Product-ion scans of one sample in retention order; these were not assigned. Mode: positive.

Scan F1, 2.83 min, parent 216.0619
77.041	7
84.961	12
95.049	12
105.035	87
160.992	25
174.987	7
176.940	7
179.002	56
182.935	7
193.945	7
197.012	100
200.947	12

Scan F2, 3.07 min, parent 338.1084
197.010	20
258.908	13
259.963	8
276.910	31
281.892	8
290.900	24
294.919	84
296.915	12
299.902	14
308.911	19
312.928	50
313.929	21
314.929	12
317.934	9
338.106	100

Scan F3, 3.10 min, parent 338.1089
179.001	9
197.012	21
233.964	12
258.970	11
267.068	10
267.915	11
269.927	13
276.908	38
290.897	22
294.921	70
296.918	17
312.931	52
317.934	10
338.108	100

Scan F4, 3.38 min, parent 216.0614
77.042	13
84.962	10
95.047	8
105.035	87
106.044	9
117.001	7
160.991	28
176.939	8
179.002	43
193.948	13
194.947	9
197.012	100
199.000	7
200.941	7

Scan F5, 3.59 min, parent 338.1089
160.992	11
197.015	12
215.024	15
251.915	11
252.910	12
258.898	15
258.963	16
267.920	11
272.887	11
276.912	18
290.897	17
294.918	85
308.912	12
309.910	12
312.930	70
317.935	12
338.110	100

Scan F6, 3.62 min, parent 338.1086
197.014	9
215.025	23
258.896	11
269.920	15
276.905	16
276.931	8
290.899	20
294.920	56
295.917	13
296.912	14
308.905	10
312.926	42
313.935	9
314.924	13
338.110	100

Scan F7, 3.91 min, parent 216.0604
77.040	8
84.961	6
95.050	15
105.035	100
106.039	7
117.001	7
156.014	7
158.929	8
160.991	27
161.996	6
174.988	6
179.003	49
182.936	7
193.950	6
194.946	7
197.013	60
200.950	9
212.036	7

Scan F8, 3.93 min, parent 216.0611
77.041	10
95.051	16
105.034	100
160.992	19
179.002	54
192.962	7
197.013	84
200.947	14

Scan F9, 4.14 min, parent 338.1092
105.038	19
215.022	13
258.969	11
276.908	20
294.919	74
296.925	20
308.914	13
312.931	44
313.204	15
313.925	21
314.928	11
338.106	100

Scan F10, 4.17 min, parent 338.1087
197.015	15
215.025	13
258.898	9
258.965	14
260.911	15
276.909	23
294.921	71
296.922	10
308.918	8
312.929	61
313.933	8
320.885	10
338.109	100

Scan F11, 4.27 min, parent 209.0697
77.043	7
84.962	23
95.050	8
102.970	9
105.034	68
120.955	9
122.970	7
138.966	12
149.061	19
156.974	43
174.986	100
175.985	7
176.982	7
179.003	11
184.969	36
192.996	5
194.910	5
197.011	14

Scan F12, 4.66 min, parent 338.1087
215.024	14
276.910	17
290.892	15
294.920	78
295.915	18
299.904	11
308.911	21
309.907	20
312.928	44
317.938	12
338.109	100

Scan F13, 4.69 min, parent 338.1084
215.023	13
272.891	8
276.901	12
290.898	19
294.918	44
308.908	11
312.927	31
338.111	100

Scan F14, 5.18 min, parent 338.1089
272.894	16
276.906	16
290.901	45
294.920	68
308.906	24
312.937	33
338.109	100

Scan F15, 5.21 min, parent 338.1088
215.022	20
276.907	18
290.899	38
294.917	27
297.892	19
308.908	39
312.926	27
338.109	100

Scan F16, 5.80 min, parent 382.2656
171.063	100
173.077	19
332.905	16
382.264	99

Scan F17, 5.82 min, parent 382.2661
171.064	100
172.068	4
173.079	20
319.896	4
382.264	74

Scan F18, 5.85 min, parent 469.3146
171.063	8
173.081	6
259.117	40
261.110	5
323.391	5
337.107	5
469.315	100

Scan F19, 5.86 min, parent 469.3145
105.034	3
171.065	10
173.081	4
215.088	9
217.107	3
259.116	26
260.117	6
261.131	5
321.237	3
365.269	4
469.314	100

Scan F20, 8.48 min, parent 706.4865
184.074	100
185.076	5
226.956	12
365.131	8
644.005	6
706.488	52

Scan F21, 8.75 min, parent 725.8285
184.073	15
438.287	6
467.316	4
556.500	4
668.497	7
706.164	6
706.488	4
725.831	100

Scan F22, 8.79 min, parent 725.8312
146.986	3
184.073	12
409.266	5
496.840	6
497.344	3
505.338	3
563.380	4
612.411	4
668.495	4
706.152	8
706.466	3
725.835	100

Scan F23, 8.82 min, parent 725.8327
184.073	9
430.846	3
467.324	3
666.491	3
706.167	3
725.834	100

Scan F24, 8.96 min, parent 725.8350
184.076	8
195.005	2
351.226	2
380.250	3
429.287	2
438.792	3
467.313	3
563.386	2
618.773	2
706.150	2
722.601	2
725.834	100

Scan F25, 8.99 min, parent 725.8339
117.093	2
184.049	1
184.076	6
351.727	2
380.245	1
389.250	2
390.851	1
409.267	3
438.285	2
467.316	1
467.808	2
496.329	1
525.351	2
544.512	1
554.877	1
583.396	1
706.145	2
725.833	100

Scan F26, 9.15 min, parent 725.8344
117.094	1
175.133	1
184.074	4
195.003	1
233.175	1
409.265	2
438.291	3
448.298	1
467.314	2
467.812	1
496.324	1
525.347	1
525.862	1
550.795	1
621.412	1
679.451	1
724.303	1
725.833	100

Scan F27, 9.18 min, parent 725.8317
157.105	1
184.075	4
233.179	1
380.754	1
389.254	1
409.262	1
409.775	1
430.843	1
438.283	2
447.290	2
467.310	1
505.325	1
525.357	2
554.382	1
563.373	1
618.769	1
679.452	1
725.834	100

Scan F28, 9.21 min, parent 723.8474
337.106	70
380.242	68
389.252	48
409.773	61
438.290	74
438.792	40
447.292	70
467.310	100
467.816	51
468.311	49
496.331	88
496.840	36
525.855	36
563.383	52
583.895	38
612.413	50
670.966	40
679.461	91

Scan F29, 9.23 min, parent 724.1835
184.078	39
313.201	37
337.108	84
351.219	42
380.253	44
389.248	38
409.270	73
438.295	100
438.791	36
447.294	77
467.312	62
496.327	76
505.340	55
525.345	34
554.378	41
554.880	43
563.381	39
679.455	47

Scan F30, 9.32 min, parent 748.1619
226.951	5
570.525	5
694.507	7
725.500	90
725.835	100
725.950	4
726.109	4
726.169	63
726.504	35
726.830	9
727.171	4
744.505	6
744.846	7
745.182	7
745.848	5

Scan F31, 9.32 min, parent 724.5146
117.092	32
157.108	30
226.953	29
371.240	41
380.256	32
409.260	43
438.284	67
447.294	51
467.310	100
467.813	46
496.334	50
505.334	30
554.359	32
563.375	52
583.401	30
612.414	28
621.419	49
679.462	33

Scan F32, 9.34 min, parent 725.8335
99.082	1
117.092	1
184.075	1
351.225	1
380.245	1
389.252	1
409.271	2
438.291	2
438.786	1
447.297	1
467.306	1
467.812	1
496.332	2
505.331	1
554.370	1
621.418	1
679.461	1
725.834	100

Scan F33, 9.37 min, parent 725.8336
117.094	1
186.125	1
380.248	1
389.250	1
409.272	1
409.772	1
438.287	2
438.792	1
447.295	1
467.315	1
467.811	1
496.332	2
496.839	1
505.336	1
525.351	1
583.895	1
679.465	1
725.834	100

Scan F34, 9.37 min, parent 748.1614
226.952	7
694.509	4
725.331	3
725.499	88
725.834	100
726.167	75
726.506	46
726.838	16
727.164	8
744.513	4
744.850	9
745.190	8
745.505	7
745.853	3

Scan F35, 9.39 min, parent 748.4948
226.953	4
570.530	3
694.509	4
725.427	6
725.501	85
725.590	3
725.834	100
725.969	3
726.167	67
726.503	36
726.831	11
727.186	3
731.161	2
745.181	8
745.511	5
745.853	3

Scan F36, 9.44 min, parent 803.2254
226.953	5
409.265	2
467.314	2
679.472	3
732.657	3
737.501	2
803.224	100

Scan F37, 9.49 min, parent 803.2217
90.979	2
157.102	2
158.967	3
226.954	4
322.201	2
409.273	3
467.814	3
496.331	2
525.354	2
583.403	2
612.416	3
632.422	2
725.498	2
725.841	3
732.640	2
799.886	2
801.478	4
803.223	100

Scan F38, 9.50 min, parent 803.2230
226.953	5
380.760	2
409.277	2
438.781	2
467.311	3
467.811	2
574.748	2
583.895	3
699.488	2
725.831	2
732.648	3
733.651	3
800.041	2
803.223	100

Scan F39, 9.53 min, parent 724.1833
342.220	34
351.225	40
380.250	38
389.252	46
409.266	77
438.287	100
438.791	36
447.295	56
467.306	51
467.809	38
496.830	49
505.335	49
525.353	63
525.857	43
563.372	37
583.397	35
621.418	45
679.460	32

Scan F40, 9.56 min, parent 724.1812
186.126	35
351.224	36
380.248	68
389.247	62
409.270	69
409.771	44
438.290	92
438.791	39
447.297	48
467.308	100
467.812	47
496.328	54
496.833	43
505.332	41
554.377	40
563.384	35
583.392	37
679.459	56

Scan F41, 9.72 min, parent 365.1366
90.978	100
158.964	38
184.890	6
226.951	20
365.136	77

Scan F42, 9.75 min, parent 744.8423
158.964	7
226.951	8
265.961	2
409.269	2
438.284	3
710.225	2
725.252	2
725.498	86
725.833	100
725.964	2
726.100	3
726.171	62
726.505	36
726.592	3
726.838	12
727.164	3
744.845	81

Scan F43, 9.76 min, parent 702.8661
87.047	4
90.979	9
158.965	27
226.952	100
294.939	6
362.927	17
365.139	9

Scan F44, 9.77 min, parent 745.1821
90.976	3
226.948	8
265.960	2
438.284	3
725.499	90
725.732	5
725.833	87
725.949	2
726.073	2
726.171	54
726.501	25
726.839	10
741.706	2
742.713	2
745.180	100

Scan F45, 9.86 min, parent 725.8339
117.092	1
175.132	1
380.246	1
380.747	1
389.248	1
409.266	2
409.767	1
438.285	1
467.320	1
468.313	1
496.334	1
496.832	1
505.330	1
525.354	1
563.380	1
621.410	1
679.455	1
725.833	100

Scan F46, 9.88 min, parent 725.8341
226.953	1
313.200	1
331.209	1
388.851	1
389.247	1
409.267	1
438.285	1
447.294	1
467.307	1
467.814	1
496.327	1
505.331	1
525.352	1
525.857	1
554.373	1
563.377	1
679.457	1
725.833	100

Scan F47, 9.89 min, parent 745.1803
226.953	4
265.964	1
302.209	1
313.199	1
380.242	2
467.310	1
467.812	1
496.840	1
525.352	2
554.873	1
679.453	1
725.499	21
725.834	27
726.167	14
726.501	8
726.842	2
731.501	1
745.181	100

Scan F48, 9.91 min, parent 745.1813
90.979	1
158.962	1
186.122	1
226.952	4
265.960	3
409.269	1
429.282	1
467.308	1
467.809	1
496.336	1
679.462	1
725.499	18
725.832	27
726.170	13
726.503	6
732.305	1
737.476	1
745.181	100

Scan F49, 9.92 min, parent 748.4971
216.921	1
226.951	2
725.502	17
725.833	19
726.167	11
726.507	6
726.831	4
744.514	2
744.700	1
744.845	64
744.978	2
745.180	100
745.515	70
745.762	1
745.848	38
746.184	14
746.521	6
746.764	1

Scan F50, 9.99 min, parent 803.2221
158.964	2
218.920	2
226.952	7
265.964	2
352.896	1
380.247	2
389.246	2
409.266	1
467.310	2
554.371	1
558.803	1
563.381	1
744.844	3
745.196	2
745.520	2
795.540	1
801.464	1
803.224	100

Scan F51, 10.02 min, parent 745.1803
117.093	1
226.953	2
265.964	1
380.249	1
389.250	1
409.267	1
438.287	1
438.792	1
467.312	1
496.329	1
496.833	1
525.355	1
725.497	4
725.833	4
726.167	2
726.500	1
737.507	1
745.182	100

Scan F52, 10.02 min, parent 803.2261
158.964	1
216.925	1
226.952	7
362.926	1
380.749	1
409.772	1
438.291	2
467.304	1
467.811	2
525.851	1
554.374	2
583.886	1
621.426	1
744.837	2
745.185	2
745.514	3
745.853	2
803.224	100

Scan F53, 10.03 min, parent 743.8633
216.924	22
226.951	60
265.964	48
389.255	20
409.276	25
438.290	32
438.793	27
447.290	30
467.309	22
496.334	37
525.351	26
583.395	23
679.462	26
725.494	95
725.832	100
726.178	39
726.508	40
737.501	23

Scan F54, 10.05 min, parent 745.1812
175.134	1
226.951	1
265.964	1
380.247	1
389.250	1
438.292	2
447.293	1
467.312	2
496.333	2
496.840	1
525.352	1
554.374	1
563.380	1
583.396	1
725.494	2
725.834	3
726.164	2
745.182	100

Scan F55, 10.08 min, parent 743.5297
226.953	100
265.960	42
380.244	32
389.249	27
409.268	59
438.290	80
447.297	41
467.310	38
467.811	39
496.336	38
525.352	33
525.860	29
563.382	29
621.418	39
679.463	27
725.498	46
725.831	52
726.177	24

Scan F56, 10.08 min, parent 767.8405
90.979	3
158.965	6
226.953	41
294.946	3
362.925	9
430.917	5
725.485	4
725.831	3
744.847	89
745.181	100
745.421	3
745.513	52
745.763	3
745.848	40
746.186	16
746.527	5
746.836	3
764.189	3

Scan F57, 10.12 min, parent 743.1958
226.952	78
265.963	54
409.271	51
409.772	59
438.289	68
438.785	44
447.288	43
467.314	100
496.329	56
505.332	48
525.357	46
525.856	58
554.370	54
679.464	44
725.491	50
725.828	52
737.502	60
741.513	44

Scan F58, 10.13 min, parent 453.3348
90.977	4
184.889	4
187.037	100
188.039	4
205.048	8
453.332	12

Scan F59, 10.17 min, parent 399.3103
129.986	11
397.297	3
399.309	100

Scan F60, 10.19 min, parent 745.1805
226.954	1
265.963	1
342.218	1
380.248	1
409.266	1
438.290	1
447.293	1
467.308	1
467.816	1
496.331	1
496.830	1
505.332	1
525.351	1
554.878	1
725.505	1
725.830	1
737.501	1
745.181	100

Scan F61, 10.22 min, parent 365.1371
90.978	85
105.034	8
158.965	70
184.890	5
226.953	29
243.098	7
365.136	100

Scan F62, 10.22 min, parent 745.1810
226.951	1
380.243	1
389.252	1
409.269	1
438.291	2
438.790	1
447.291	1
467.310	1
496.333	1
496.830	1
505.334	1
525.353	1
563.374	1
583.391	1
679.462	1
737.503	1
745.181	100

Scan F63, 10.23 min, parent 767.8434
158.965	4
226.952	21
362.925	4
430.917	4
744.507	2
744.667	2
744.847	80
745.034	2
745.181	100
745.320	2
745.516	65
745.849	34
746.182	14
746.528	5
746.840	2
764.192	3
764.521	3
764.863	3

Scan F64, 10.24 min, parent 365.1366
90.978	100
158.966	79
184.892	6
226.952	26
363.221	4
365.137	86

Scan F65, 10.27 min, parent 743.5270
226.953	58
265.961	75
380.244	62
389.250	71
409.269	83
409.774	47
438.286	100
438.791	49
467.310	96
467.810	55
496.325	70
496.833	54
505.338	58
525.349	84
554.375	83
554.875	49
621.423	60
679.455	53

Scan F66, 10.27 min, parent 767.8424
158.965	3
226.952	20
362.928	5
430.913	3
744.759	2
744.845	89
745.182	100
745.441	3
745.516	72
745.734	2
745.851	37
746.184	15
746.519	5
746.843	2
764.192	4
764.529	5
764.862	3
765.531	2

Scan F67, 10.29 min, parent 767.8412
158.966	4
226.952	19
362.925	5
430.919	2
744.848	82
744.980	1
745.182	100
745.312	2
745.362	1
745.517	64
745.849	35
746.185	16
746.519	7
746.841	2
764.188	4
764.526	5
764.862	3
765.199	2

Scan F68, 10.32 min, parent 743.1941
226.952	57
265.962	70
380.247	52
389.251	58
409.269	98
438.288	97
438.791	57
447.294	96
467.308	100
496.326	58
505.334	59
525.355	75
554.370	76
554.874	54
563.377	49
679.457	56
737.500	61
738.507	58

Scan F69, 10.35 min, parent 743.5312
226.951	69
265.964	80
380.248	45
389.254	58
409.267	82
438.287	100
438.788	42
447.293	53
467.308	95
467.810	41
496.331	76
496.829	60
505.338	32
525.351	56
563.373	69
621.424	43
679.461	68
737.502	67

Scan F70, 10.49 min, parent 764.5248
90.978	3
158.965	3
216.924	6
218.919	2
226.953	15
352.895	2
354.897	3
744.657	2
744.847	90
745.181	100
745.377	2
745.517	58
745.849	32
746.183	13
746.524	3
761.758	4
762.002	3
764.530	44

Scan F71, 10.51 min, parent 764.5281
158.965	5
216.925	6
218.920	3
226.952	18
362.925	2
739.831	2
744.846	86
744.962	2
745.182	100
745.401	2
745.514	52
745.852	25
746.188	12
746.524	2
761.766	4
762.018	2
762.517	2
764.528	61

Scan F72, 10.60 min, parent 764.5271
90.979	2
158.964	2
216.923	3
218.923	2
226.952	11
352.898	3
496.333	2
525.344	2
744.845	38
745.183	50
745.514	24
745.851	10
746.183	5
746.527	2
761.759	2
761.921	2
762.022	2
764.527	100

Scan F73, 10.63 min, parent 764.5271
158.965	2
216.924	2
226.952	9
352.898	2
362.923	1
409.267	1
467.313	2
525.349	2
583.902	1
744.846	25
745.183	25
745.519	14
745.852	8
746.190	3
746.509	2
761.752	2
762.335	1
764.529	100

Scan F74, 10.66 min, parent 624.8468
158.965	3
216.922	4
226.951	5
352.901	1
393.969	1
413.980	2
415.973	1
455.989	1
475.996	3
477.990	3
540.004	10
540.999	2
558.013	4
622.028	100
622.424	2
622.673	3
622.926	4
623.032	17

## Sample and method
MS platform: impact
Method: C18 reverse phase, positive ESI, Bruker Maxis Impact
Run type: blank
Project: SEED Grants - - Fecal
